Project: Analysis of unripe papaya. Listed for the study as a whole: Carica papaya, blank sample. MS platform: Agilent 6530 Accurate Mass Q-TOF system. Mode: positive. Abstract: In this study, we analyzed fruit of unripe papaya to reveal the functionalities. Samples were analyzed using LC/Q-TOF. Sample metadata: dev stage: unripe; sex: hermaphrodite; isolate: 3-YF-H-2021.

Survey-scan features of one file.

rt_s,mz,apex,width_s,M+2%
964,151.948,1.2e3,8,-
966,441.140,3.9e3,5,-
966,143.000,2.5e3,38,-
967,267.178,1.3e3,5,-
968,158.962,3.0e3,10,-
969,223.986,1.8e3,44,-
970,491.343,1.9e3,5,-
971,245.183,1.8e3,5,-
971,151.949,1.2e3,2,-
971,372.198,2.7e3,5,-
971,246.176,2.4e3,2,-
972,188.091,1.8e3,17,-
973,193.141,3.3e3,20,-
974,112.006,1.3e3,5,-
974,130.963,1.3e3,17,-
975,225.110,1.2e3,3,-
975,243.123,2.3e3,3,-
975,392.189,2.1e3,2,-
975,219.110,2.0e3,2,-
975,336.207,1.5e3,6,-
975,381.162,1.2e3,3,-
975,283.110,1.3e3,2,-
976,158.003,1.5e3,1,-
977,160.045,1.8e3,7,-
977,267.078,3.0e3,6,-
977,289.028,2.9e3,6,-
978,317.042,2.3e3,9,-
978,138.512,1.8e3,4,-
978,395.069,1.5e3,5,-
978,176.068,1.5e3,7,-
978,386.557,1.6e3,7,-
978,160.543,1.3e3,4,-
978,258.075,1.7e3,7,-
979,274.090,1.8e3,8,-
979,524.052,1.6e3,6,-
979,167.531,1.5e3,3,-
979,505.590,1.3e3,5,-
979,333.013,2.3e3,9,-
979,241.077,2.3e3,3,-
979,257.544,2.1e3,6,-
